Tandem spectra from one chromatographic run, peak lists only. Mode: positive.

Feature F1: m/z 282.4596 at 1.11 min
"Product m/z","norm. int."
"247.2278","100"
"265.1896","95"
"263.1869","48"
"265.9195","47"
"264.0103","31"
"135.0768","29"
"249.0526","23"
"205.1204","22"
"111.0864","12"
"165.1379","12"
"209.1641","12"
"221.9169","11"
"114.0849","10"
"151.0724","10"
"245.0906","10"
"156.1262","9"
"264.2717","9"
"219.9748","8"
"206.0939","8"
"177.0923","8"
"219.0413","8"
"227.2421","8"
"163.1449","8"
"267.9310","7"
"249.8401","7"
"149.0627","7"
"237.0395","7"
"109.1099","7"
"250.0322","7"
"213.0082","7"
"125.0527","7"
"191.1743","6"
"195.1275","6"
"123.1032","6"
"238.1782","6"
"183.1218","6"

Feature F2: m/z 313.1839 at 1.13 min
"Product m/z","norm. int."
"295.1198","100"
"237.1723","99"
"293.0904","97"
"257.2185","89"
"283.9195","84"
"198.9912","79"
"137.0419","77"
"294.3175","74"
"296.1028","69"
"251.9309","63"
"158.9813","61"
"277.1610","61"
"293.2626","59"
"159.2047","54"
"154.1459","52"
"167.1116","51"
"245.0531","50"
"173.1103","49"
"123.0309","48"
"281.1564","45"
"214.0842","44"
"293.9630","44"
"276.8601","44"
"265.8948","41"
"146.1155","37"
"229.1156","36"
"134.9901","36"
"238.9487","34"
"271.8557","34"
"149.1461","33"
"188.0528","33"
"235.1563","32"
"219.1355","31"
"203.0136","30"
"147.8967","30"
"253.9627","29"

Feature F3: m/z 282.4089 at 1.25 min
"Product m/z","norm. int."
"265.1970","100"
"247.2148","96"
"249.0552","40"
"263.0263","35"
"265.8901","32"
"205.1028","31"
"163.1396","28"
"245.2048","26"
"248.2543","23"
"263.8278","23"
"135.1016","20"
"149.1244","20"
"221.8930","20"
"264.0952","19"
"191.1012","17"
"266.2529","15"
"123.1510","15"
"151.1630","15"
"177.1349","14"
"263.2154","12"
"231.0141","10"
"184.0652","10"
"181.0178","10"
"220.0384","9"
"262.1467","9"
"206.0179","8"
"221.2741","8"
"279.7710","7"
"125.1077","7"
"239.9873","7"
"153.1253","7"
"249.9788","7"
"150.1458","7"
"157.2052","6"
"221.0568","6"
"111.0394","6"

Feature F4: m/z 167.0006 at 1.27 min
"Product m/z","norm. int."
"125.1343","100"
"123.9590","34"
"148.9278","31"
"123.0162","7"

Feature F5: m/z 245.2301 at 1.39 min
"Product m/z","norm. int."
"217.1285","100"
"120.1087","67"
"227.0065","49"
"214.9779","25"
"181.1399","23"
"233.0219","20"
"226.0835","18"
"201.1773","11"
"126.9906","11"
"172.1021","11"
"189.1969","10"
"235.8969","10"
"199.9209","10"
"183.1541","8"
"227.9529","8"
"185.1054","8"
"225.1804","8"
"218.0217","8"
"158.9279","7"
"152.9279","7"
"162.9279","6"
"121.0522","6"
"167.0730","6"
"228.9909","6"
"136.9901","6"
"184.8345","6"
"200.8655","5"
"167.9595","5"
"223.9279","5"
"187.1151","4"
"140.9588","4"

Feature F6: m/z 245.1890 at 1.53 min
"Product m/z","norm. int."
"120.0458","100"
"217.0435","72"
"215.1208","38"
"227.0508","33"
"225.1724","18"
"103.0302","16"
"173.1156","14"
"159.1590","14"
"227.9908","13"
"162.1308","13"
"189.0533","12"
"183.0247","12"
"133.1188","10"
"191.0844","7"
"200.0498","7"
"211.0535","7"
"226.8110","7"
"241.9282","6"
"234.9594","6"
"182.8053","6"
"217.8651","6"
"201.8022","6"
"170.1779","6"
"207.1788","5"
"152.0531","5"
"131.0214","5"
"151.0215","5"
"175.1147","4"
"154.0844","4"

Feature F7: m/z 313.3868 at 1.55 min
"Product m/z","norm. int."
"109.1167","100"
"175.0845","97"
"294.1097","87"
"257.3159","81"
"277.2208","69"
"279.1627","62"
"293.8309","61"
"252.0075","53"
"293.0479","53"
"299.0574","50"
"294.8657","45"
"123.1542","43"
"248.9642","42"
"282.1692","41"
"286.2129","40"
"179.1693","34"
"103.1156","34"
"167.0368","33"
"288.7720","33"
"110.9979","33"
"268.1439","32"
"255.1526","30"
"114.9906","29"
"268.9218","29"
"284.2626","28"
"265.9425","26"
"297.1833","26"
"259.1470","26"
"253.8970","26"
"123.9277","25"
"256.7900","25"
"279.7096","24"
"311.7719","24"
"219.1220","24"
"160.0030","24"
"276.8029","23"

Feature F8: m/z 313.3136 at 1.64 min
"Product m/z","norm. int."
"109.0911","100"
"249.1726","43"
"276.1017","42"
"123.0961","39"
"257.1619","39"
"294.9880","36"
"145.0632","36"
"245.1157","36"
"261.1782","36"
"293.9749","34"
"239.1504","33"
"237.2111","30"
"259.1155","29"
"209.1810","27"
"266.9150","26"
"244.0143","25"
"137.0605","24"
"292.9593","24"
"280.1448","23"
"250.9406","23"
"182.0532","23"
"201.1325","22"
"293.3232","22"
"278.1436","22"
"206.1157","21"
"125.0433","20"
"183.0531","20"
"279.2378","20"
"296.1468","20"
"281.2356","20"
"149.0218","20"
"290.6826","19"
"241.0437","19"
"277.0700","19"
"294.3256","18"
"177.1163","18"

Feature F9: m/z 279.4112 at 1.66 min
"Product m/z","norm. int."
"261.1124","100"
"243.2039","75"
"218.9908","70"
"161.1680","59"
"219.9843","53"
"205.1201","45"
"208.0433","42"
"148.9178","41"
"259.1054","40"
"191.0192","39"
"180.0306","38"
"135.0706","35"
"215.0034","33"
"177.0612","32"
"123.0594","31"
"182.0262","30"
"260.0513","27"
"119.1197","26"
"121.0812","26"
"187.2009","25"
"244.2610","24"
"236.8881","22"
"181.0876","21"
"235.9364","21"
"163.0881","21"
"241.2097","19"
"109.1383","18"
"233.9722","18"
"137.0750","17"
"180.1719","16"
"131.0244","15"
"148.0419","14"
"145.1156","14"
"128.0531","14"
"149.8654","13"
"237.9480","13"

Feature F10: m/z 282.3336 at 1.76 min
"Product m/z","norm. int."
"265.2157","100"
"247.2004","96"
"263.1798","49"
"248.1965","30"
"135.1198","23"
"149.0891","22"
"264.0225","21"
"245.1948","20"
"249.0768","19"
"191.1588","18"
"221.9239","18"
"266.1555","18"
"264.2556","17"
"204.9955","14"
"121.1498","12"
"195.0677","10"
"180.1114","9"
"109.1262","9"
"157.0642","9"
"205.1596","9"
"123.0790","8"
"177.0515","8"
"184.1001","8"
"151.0704","8"
"221.1279","8"
"154.0760","7"
"113.9339","7"
"201.9741","7"
"206.1941","6"
"261.9940","6"
"100.0248","6"
"139.1147","6"
"113.0503","5"
"223.8658","5"
"169.1376","5"
"153.1378","5"

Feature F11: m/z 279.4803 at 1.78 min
"Product m/z","norm. int."
"261.2139","100"
"179.9897","83"
"219.9002","64"
"181.1211","60"
"149.1017","57"
"243.1898","49"
"259.9316","47"
"263.1301","45"
"236.9229","45"
"242.9321","42"
"219.0276","40"
"204.9813","38"
"135.0838","38"
"245.0978","36"
"191.0749","35"
"208.0218","33"
"167.0803","32"
"234.0871","31"
"150.0382","31"
"252.0342","29"
"261.7713","29"
"137.0645","29"
"107.0930","27"
"240.1781","23"
"235.8040","22"
"200.9906","22"
"248.1365","22"
"262.0598","20"
"150.8993","19"
"101.1158","19"
"228.0529","19"
"220.0176","18"
"237.9939","16"
"249.2775","16"
"229.9971","15"
"255.8665","15"

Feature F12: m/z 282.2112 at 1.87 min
"Product m/z","norm. int."
"247.2069","100"
"265.2472","56"
"263.1954","24"
"249.0158","22"
"149.1313","19"
"245.1648","17"
"163.1047","15"
"205.0228","14"
"177.1031","13"
"123.0979","10"
"221.8890","10"
"250.0061","9"
"219.9939","8"
"137.0674","6"
"121.0434","6"
"128.1400","6"
"205.9415","6"
"195.0764","6"
"180.1097","6"
"221.0224","6"
"262.0785","6"
"248.2384","5"
"153.0961","5"
"190.9781","5"
"198.1390","4"
"212.0648","4"
"184.1365","4"
"111.0560","4"
"252.0180","4"
"213.0747","4"
"165.1694","4"
"244.2045","4"
"264.2375","4"
"164.0316","4"
"255.1357","4"
"260.9799","3"

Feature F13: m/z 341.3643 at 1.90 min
"Product m/z","norm. int."
"282.2614","100"
"322.1633","56"
"294.9565","46"
"281.0934","40"
"248.0073","39"
"328.0439","38"
"312.2138","35"
"304.2546","31"
"325.0500","31"
"318.3123","30"
"322.9224","28"
"307.1031","28"
"212.9593","27"
"111.1154","27"
"265.1626","23"
"309.0869","22"
"163.1238","20"
"324.0393","20"
"280.0544","20"
"243.0843","19"
"121.1158","18"
"323.8511","18"
"300.8960","18"
"285.2432","18"
"268.2407","18"
"322.3638","17"
"165.0403","16"
"177.1160","15"
"145.1469","15"
"313.9213","14"
"197.0217","14"
"297.0219","14"
"178.9281","13"
"305.8655","13"
"284.0769","13"
"291.1202","13"

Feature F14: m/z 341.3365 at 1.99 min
"Product m/z","norm. int."
"282.2011","100"
"322.0892","68"
"285.2912","53"
"280.9805","41"
"322.2302","40"
"323.3313","39"
"109.0279","37"
"158.1780","30"
"313.1164","27"
"305.2036","26"
"319.0168","25"
"131.0218","25"
"266.2000","25"
"303.0775","24"
"323.7490","21"
"179.2278","21"
"312.1929","21"
"138.1761","21"
"306.9314","20"
"304.0769","19"
"145.9596","19"
"250.1532","19"
"314.0219","18"
"286.0688","18"
"317.7325","16"
"326.7409","16"
"124.1152","15"
"135.1465","15"
"325.8986","15"
"251.8874","15"
"322.9765","14"

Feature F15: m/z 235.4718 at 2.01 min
"Product m/z","norm. int."
"189.8942","100"
"175.9564","91"
"217.0852","52"
"175.0568","49"
"189.0844","47"
"159.0845","42"
"185.0680","41"
"190.9919","37"
"161.0907","37"
"105.0417","32"
"179.0871","27"
"149.0603","25"
"165.0041","24"
"202.9906","24"
"207.0830","19"
"207.9858","19"
"119.0791","18"
"130.8946","17"
"157.1089","16"
"232.8677","16"
"151.0214","15"
"193.0478","13"
"176.9901","12"
"157.8706","12"
"202.0842","11"
"206.8894","11"
"143.1463","10"
"183.9810","9"
"187.8489","9"

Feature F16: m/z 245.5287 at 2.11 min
"Product m/z","norm. int."
"217.0179","100"
"211.8985","95"
"120.0830","88"
"212.0962","52"
"227.8965","29"
"226.8034","24"
"231.9596","20"
"200.0369","20"
"160.9409","19"
"216.1129","16"
"145.1157","15"
"228.9316","14"
"212.9921","13"
"221.1369","13"
"134.1469","12"
"199.0145","11"
"225.8657","10"
"171.8031","9"
"213.9280","9"
"175.1780","8"
"184.9212","8"
"235.1797","7"
"200.9585","7"
"184.0204","6"
"189.0568","6"
"228.0459","6"
"204.0009","6"
"211.2428","5"
"187.0843","5"
"168.9590","5"
"157.0841","4"
"149.0211","4"

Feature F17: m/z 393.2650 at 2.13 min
"Product m/z","norm. int."
"268.1284","100"
"148.9760","33"
"267.1564","33"
"269.1459","32"
"376.2271","19"
"249.0750","15"
"331.8556","15"
"313.2969","14"
"283.2189","14"
"335.2796","14"
"284.1128","13"
"375.2260","13"
"134.0821","12"
"199.0175","12"
"253.1858","12"
"324.0640","11"
"374.1430","11"
"208.9914","11"
"261.1123","11"
"322.2280","10"
"300.8340","10"
"293.1699","10"
"251.0582","10"
"211.0444","9"
"311.1469","9"
"264.9733","9"
"374.8558","9"
"333.9219","9"
"358.8392","8"
"285.0854","8"
"288.9913","8"
"291.1380","8"
"206.9606","8"
"302.1780","8"
"182.9904","8"
"309.1352","7"

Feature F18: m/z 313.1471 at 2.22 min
"Product m/z","norm. int."
"294.0867","100"
"109.1023","77"
"297.1881","73"
"257.2031","60"
"295.0419","58"
"295.2847","57"
"293.1564","50"
"265.0473","30"
"254.1346","28"
"291.8971","25"
"196.0357","24"
"297.7578","23"
"296.2457","22"
"311.1155","22"
"278.1929","22"
"163.0217","22"
"237.1362","21"
"188.9978","21"
"159.0220","21"
"225.8605","20"
"236.0218","20"
"222.9593","20"
"135.0637","19"
"209.0068","19"
"117.0509","18"
"248.8052","18"
"284.1423","18"
"261.2413","17"
"231.1780","16"
"165.1418","16"
"128.0529","16"
"172.1579","16"
"212.8653","16"
"277.0635","15"
"253.0843","15"
"266.0420","15"

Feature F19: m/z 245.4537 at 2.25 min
"Product m/z","norm. int."
"217.0273","100"
"120.0362","98"
"212.0487","70"
"236.8528","28"
"227.2111","26"
"219.0538","23"
"218.0184","23"
"228.9225","22"
"221.8935","21"
"172.0697","19"
"226.9949","19"
"226.0694","18"
"129.9906","17"
"227.9321","17"
"133.0842","17"
"199.1033","16"
"199.8713","15"
"242.8665","14"
"117.9511","14"
"161.0520","14"
"215.0842","13"
"200.9882","11"
"198.0832","10"
"235.9859","10"
"183.1782","9"
"233.8053","8"
"122.9908","8"
"157.9901","6"
"190.1148","6"
"167.0841","6"
"159.9283","5"

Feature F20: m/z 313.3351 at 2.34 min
"Product m/z","norm. int."
"237.1845","100"
"109.0866","99"
"173.0672","89"
"294.1470","76"
"255.2777","55"
"292.9765","54"
"238.8524","54"
"149.0844","52"
"249.0023","51"
"277.2726","50"
"282.0222","50"
"276.2903","48"
"270.8688","47"
"192.2090","44"
"257.1675","43"
"244.9279","42"
"269.8423","42"
"254.1153","40"
"115.0532","39"
"122.9747","39"
"212.0003","36"
"193.0531","35"
"224.9176","34"
"219.1584","33"
"253.2405","33"
"251.7858","32"
"240.1466","31"
"185.1157","29"
"102.9592","28"
"164.1782","27"
"265.1092","26"
"296.2655","26"
"297.1511","25"
"201.0195","24"
"296.9099","23"
"290.8342","22"

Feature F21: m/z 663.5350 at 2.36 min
"Product m/z","norm. int."
"607.2950","100"
"551.2384","66"
"552.2411","31"
"495.2299","22"
"608.3635","17"
"496.1977","15"
"625.6426","8"
"551.3868","7"
"601.9747","6"
"549.1768","6"
"627.8632","6"
"602.9037","6"
"439.1690","5"
"659.3031","5"
"626.8732","4"
"551.6094","4"
"584.5811","4"
"601.0205","4"
"617.7606","4"
"578.5680","4"
"494.0720","4"
"602.4595","4"
"586.0220","4"
"658.2092","3"
"354.1474","3"
"624.3707","3"
"625.1179","3"
"508.8345","3"
"652.1477","3"
"603.8584","3"
"449.4919","3"
"498.0844","3"
"590.5551","3"
"626.6239","3"
"651.1478","3"
"608.6295","3"

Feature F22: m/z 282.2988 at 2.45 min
"Product m/z","norm. int."
"247.1761","100"
"265.2131","80"
"263.1796","57"
"163.0788","23"
"149.1017","17"
"135.1382","16"
"205.0369","16"
"264.0704","15"
"248.9877","15"
"245.1812","13"
"121.0914","12"
"280.7184","11"
"248.1708","10"
"221.0518","9"
"165.1265","8"
"123.1491","8"
"125.0120","8"
"109.1099","8"
"185.2363","7"
"177.0958","7"
"156.0793","7"
"107.0934","7"
"250.1385","7"
"244.1872","7"
"139.0665","7"
"264.3060","6"
"226.1818","6"
"153.1929","6"
"233.0172","5"
"136.9351","5"
"180.0358","5"
"114.1103","5"
"151.1873","5"
"222.0562","5"
"241.0838","5"
"250.9979","5"

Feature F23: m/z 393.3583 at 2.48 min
"Product m/z","norm. int."
"268.1260","100"
"267.1331","49"
"269.1346","27"
"375.0829","22"
"321.0952","22"
"251.1336","17"
"376.2338","16"
"231.2316","13"
"279.9672","13"
"265.0919","12"
"334.0842","12"
"211.1115","11"
"375.2794","10"
"286.0844","10"
"363.8222","10"
"310.0533","10"
"171.0935","10"
"376.9616","10"
"349.8392","10"
"335.0676","10"
"249.0368","9"
"194.9849","8"
"291.1468","8"
"183.0662","8"
"295.1995","8"
"332.0530","8"
"294.2093","8"
"226.1513","7"
"241.1469","7"
"283.2814","7"
"181.8968","7"
"388.0951","7"
"361.2411","7"
"335.2626","7"
"209.0334","7"
"261.1465","7"

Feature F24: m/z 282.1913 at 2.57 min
"Product m/z","norm. int."
"247.1802","100"
"265.1808","67"
"205.1108","27"
"263.1174","23"
"245.1278","21"
"248.9255","14"
"220.0314","14"
"177.0640","13"
"135.0923","12"
"195.1149","11"
"266.1938","11"
"262.0378","11"
"149.1939","11"
"163.1363","10"
"121.0907","9"
"251.1639","9"
"179.9340","8"
"128.1180","8"
"109.1130","8"
"249.1100","8"
"134.1622","8"
"226.1699","8"
"153.1058","8"
"179.0822","7"
"264.1297","7"
"250.1222","6"
"235.0249","6"
"221.8111","6"
"139.0335","6"
"165.1678","6"
"180.0828","6"
"221.1433","5"
"273.2444","5"
"263.3309","5"
"107.0825","5"
"167.0670","5"

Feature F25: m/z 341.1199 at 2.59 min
"Product m/z","norm. int."
"323.1399","100"
"282.2113","72"
"312.2691","71"
"247.1202","60"
"322.1451","54"
"314.0513","49"
"281.0609","42"
"265.1166","42"
"286.0726","41"
"179.9905","40"
"243.0597","39"
"209.9593","38"
"193.1349","37"
"323.7892","34"
"316.0842","30"
"320.6769","28"
"133.1468","28"
"321.0541","27"
"321.3389","27"
"298.9099","26"
"300.0876","26"
"336.9595","25"
"285.1589","25"
"267.2587","24"
"168.9284","24"
"240.9877","23"
"321.8756","23"
"232.0842","23"
"277.1469","22"
"296.1418","22"
"135.0882","22"
"123.0864","22"
"137.1742","21"
"277.9906","21"
"276.0842","21"
"323.9363","20"

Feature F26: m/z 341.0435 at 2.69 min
"Product m/z","norm. int."
"304.2055","100"
"322.1983","92"
"312.1545","68"
"265.1983","68"
"281.0944","66"
"323.0505","50"
"324.8663","47"
"282.1907","45"
"284.1317","43"
"212.1139","42"
"309.0538","40"
"249.1659","40"
"123.0636","33"
"266.2094","32"
"324.1001","31"
"267.1656","30"
"195.9924","29"
"327.8348","22"
"296.8049","22"
"136.0601","22"
"311.2124","21"
"285.0248","21"
"185.1781","19"
"264.9896","19"
"319.2092","18"
"124.0844","17"
"218.9591","17"
"279.9213","17"
"303.1191","16"
"300.1780","16"
"161.0220","15"
"297.0608","15"
"211.2095","15"
"295.3339","15"

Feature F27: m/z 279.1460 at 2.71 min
"Product m/z","norm. int."
"149.0302","100"
"261.1234","89"
"262.0960","78"
"207.1169","70"
"259.1641","67"
"208.0288","62"
"235.1527","60"
"135.0887","57"
"244.9886","57"
"241.0819","53"
"260.2331","43"
"257.8968","41"
"203.0843","40"
"243.1504","39"
"209.0515","38"
"221.0621","37"
"205.0328","36"
"123.1306","35"
"217.0981","35"
"161.1076","32"
"251.8029","31"
"233.0567","31"
"173.1029","30"
"124.0844","27"
"247.0493","25"
"219.0334","25"
"185.0682","24"
"169.0105","24"
"157.0863","23"
"264.0043","23"
"175.1546","22"
"260.7731","21"
"224.7407","21"
"180.0172","21"
"195.1903","20"
"270.9285","20"

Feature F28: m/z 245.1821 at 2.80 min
"Product m/z","norm. int."
"120.0276","100"
"217.0608","53"
"201.0899","43"
"215.0533","41"
"226.9297","24"
"174.9905","24"
"197.0529","23"
"184.1096","19"
"224.9430","18"
"160.8681","18"
"111.9904","16"
"198.9637","14"
"228.9705","14"
"211.0484","13"
"185.9907","13"
"173.0218","11"
"107.0530","10"
"200.0531","10"
"227.0998","10"
"163.9282","8"
"223.8344","8"
"186.2188","7"
"185.1782","6"
"163.0841","6"
"201.8337","6"
"121.0214","5"
"150.0840","5"
"235.9587","5"
"139.1145","4"
"199.1458","4"
"230.9276","4"

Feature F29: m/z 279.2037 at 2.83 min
"Product m/z","norm. int."
"261.0721","100"
"220.0470","42"
"259.1330","38"
"218.8596","37"
"243.1427","37"
"177.0778","34"
"208.0845","32"
"137.0370","32"
"245.2216","31"
"219.1090","31"
"223.0546","30"
"217.1446","27"
"122.0217","26"
"195.1150","25"
"181.0559","24"
"205.1095","24"
"259.9066","24"
"207.1114","23"
"255.9888","23"
"241.0205","22"
"149.0518","21"
"258.8445","20"
"180.0662","19"
"153.0219","18"
"123.0101","18"
"203.8967","17"
"109.0315","17"
"246.1105","16"
"241.2392","15"
"263.0499","15"
"262.1083","14"
"183.1154","14"
"189.1781","14"
"134.9135","13"
"210.0217","13"
"232.1156","13"

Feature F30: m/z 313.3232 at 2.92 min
"Product m/z","norm. int."
"257.2747","100"
"109.0563","88"
"277.3244","86"
"294.9361","79"
"172.1682","64"
"175.9280","61"
"265.9831","59"
"167.1162","58"
"121.1471","55"
"263.0635","46"
"207.9590","45"
"256.9987","45"
"253.9907","42"
"295.1295","38"
"296.3356","37"
"307.6783","35"
"214.9753","34"
"227.1466","32"
"297.8661","32"
"268.2751","32"
"150.9760","31"
"278.0778","27"
"280.1545","26"
"148.9814","26"
"252.8399","24"
"311.3027","24"
"289.8351","23"
"240.1786","23"
"296.8342","23"
"281.0395","23"
"219.1686","23"

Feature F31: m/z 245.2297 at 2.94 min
"Product m/z","norm. int."
"120.0110","100"
"217.0314","65"
"183.0533","25"
"202.8030","19"
"226.0645","18"
"227.0883","16"
"186.9906","14"
"186.1540","11"
"162.8977","10"
"229.0998","10"
"175.0221","9"
"228.8338","9"
"228.0841","8"
"149.1754","7"
"196.0218","7"
"134.9904","7"
"131.1196","6"
"131.9904","6"
"207.1464","6"
"240.9909","5"
"104.9905","5"
"197.1114","5"
"125.1153","5"
"165.0222","4"
"134.0521","4"
"215.0531","4"
"189.2404","4"
"199.0017","4"

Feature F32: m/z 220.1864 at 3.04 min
"Product m/z","norm. int."
"161.0417","100"
"202.0127","31"
"217.8983","14"
"172.9904","14"
"203.0722","12"
"121.0999","11"
"149.0197","10"
"178.8654","9"
"187.0217","9"
"201.0229","8"
"205.8977","8"
"142.1099","7"
"176.8657","6"
"141.0840","5"
"195.8655","5"
"199.8966","4"
"192.8326","3"
"204.8956","3"

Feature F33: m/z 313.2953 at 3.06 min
"Product m/z","norm. int."
"176.9828","100"
"188.0291","98"
"145.0167","44"
"237.2288","18"
"293.1929","18"
"253.8310","17"
"221.1548","16"
"109.1328","16"
"254.2238","16"
"297.8969","15"
"178.0560","15"
"179.0415","15"
"295.2726","13"
"281.9911","13"
"257.2048","13"
"294.0120","11"
"116.9933","11"
"145.1431","11"
"123.1012","10"
"172.1526","10"
"275.0816","9"
"297.0638","9"
"151.0440","9"
"219.1973","8"
"145.9561","8"
"248.9624","7"
"100.9686","7"
"238.9982","7"
"269.7960","7"
"146.1499","6"
"220.1524","6"
"173.1781","6"
"307.7404","6"
"135.1394","6"
"297.3721","5"
"137.8969","5"

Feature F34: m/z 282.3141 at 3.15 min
"Product m/z","norm. int."
"265.2012","100"
"247.2142","94"
"263.0989","53"
"249.0841","29"
"177.1521","19"
"109.1204","17"
"264.0316","16"
"135.0670","16"
"149.0870","15"
"163.1993","15"
"248.0615","14"
"266.1176","13"
"205.0396","12"
"170.1196","12"
"191.0982","11"
"263.2363","10"
"248.2738","9"
"221.1888","9"
"184.1462","9"
"111.0469","9"
"195.2425","8"
"239.0140","8"
"245.1428","7"
"226.1858","7"
"181.0878","7"
"147.0750","7"
"123.0902","6"
"151.0757","6"
"176.0844","6"
"122.9021","6"
"240.9605","6"
"156.1203","6"
"155.0402","6"
"180.0415","6"
"132.9285","5"
"145.1286","5"

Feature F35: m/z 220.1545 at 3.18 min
"Product m/z","norm. int."
"202.9300","100"
"190.9745","93"
"202.1328","72"
"192.9592","52"
"119.9202","50"
"178.0856","46"
"122.0525","43"
"155.0220","41"
"188.0081","40"
"165.0841","38"
"209.8402","37"
"201.0215","36"
"161.0952","36"
"177.0218","31"
"215.8968","27"
"206.0209","26"
"194.8027","23"

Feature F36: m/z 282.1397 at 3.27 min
"Product m/z","norm. int."
"265.1854","100"
"247.1868","75"
"249.0850","34"
"263.1121","23"
"111.0824","17"
"219.9939","14"
"245.2176","14"
"248.2250","13"
"149.0931","12"
"163.1532","12"
"263.3325","12"
"121.0846","11"
"204.9709","10"
"262.1082","10"
"109.1301","10"
"137.1500","10"
"191.0705","10"
"135.1190","9"
"226.9106","9"
"264.1073","8"
"195.0488","8"
"171.0953","8"
"165.1011","8"
"125.0465","7"
"224.0540","7"
"204.0390","6"
"244.1414","6"
"129.0655","6"
"209.1079","6"
"180.1190","6"
"233.1628","6"
"160.0220","6"
"249.9364","5"
"139.1557","5"
"266.1666","5"
"252.0802","5"

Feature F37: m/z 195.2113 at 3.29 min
"Product m/z","norm. int."
"176.9823","100"
"149.0165","93"
"163.0531","20"
"192.8970","15"
"193.2429","12"
"165.1991","11"
"170.9595","10"
"171.8029","10"
"135.9592","8"
"117.1301","6"
"166.0841","4"
"175.8672","3"
"150.1427","1"

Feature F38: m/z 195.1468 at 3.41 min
"Product m/z","norm. int."
"135.0206","100"
"176.9679","99"
"174.9086","51"
"117.0289","49"
"176.1049","41"
"175.8642","28"
"149.1646","25"
"164.8970","23"
"175.1288","17"
"133.1152","14"
"131.0842","14"
"125.9263","12"
"170.9281","11"
"173.8646","10"
"147.1463","8"
"178.9888","6"
"164.0486","4"
"177.9848","4"

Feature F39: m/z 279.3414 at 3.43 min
"Product m/z","norm. int."
"261.0635","100"
"243.0784","72"
"261.9933","46"
"263.0790","44"
"218.9785","44"
"137.0215","42"
"259.0320","42"
"180.0651","39"
"260.0211","36"
"220.0100","34"
"147.0487","29"
"179.0489","26"
"204.9900","23"
"177.0565","23"
"244.1519","22"
"203.1033","21"
"152.9707","21"
"241.2155","21"
"251.9913","20"
"148.9655","20"
"260.2269","18"
"121.0271","17"
"245.1934","17"
"182.0940","16"
"151.0726","16"
"165.0876","15"
"259.2123","15"
"107.1439","15"
"213.8657","14"
"208.0520","14"
"231.1467","14"
"241.9095","13"
"261.2766","13"
"229.1788","13"
"158.9907","12"
"232.8657","12"

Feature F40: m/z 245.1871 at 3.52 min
"Product m/z","norm. int."
"182.9959","100"
"185.0513","29"
"120.0873","20"
"183.9935","12"
"167.0052","12"
"216.9937","11"
"161.0524","9"
"226.0735","9"
"201.0638","9"
"225.0784","7"
"155.0849","7"
"131.1407","7"
"140.9927","7"
"173.1465","5"
"189.0840","5"
"241.1470","5"
"194.1468","5"
"228.9644","5"
"171.0218","4"
"107.1156","4"
"215.0413","4"
"206.9827","4"
"197.0498","3"
"147.0838","3"
"214.1155","2"
"217.1524","2"
"209.0532","2"
"227.0685","2"
"109.1365","2"
"195.8658","2"
"203.0525","2"
"216.1469","2"
"180.0526","1"
"158.9903","1"

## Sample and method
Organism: Fungi
Acquired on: amaZon X
Preparation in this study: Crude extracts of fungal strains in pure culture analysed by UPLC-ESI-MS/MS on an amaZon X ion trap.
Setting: root endosphere isolate
Material: crude extract of pure fungal culture
Method: UPLC-ESI-MS/MS, amaZon X
Data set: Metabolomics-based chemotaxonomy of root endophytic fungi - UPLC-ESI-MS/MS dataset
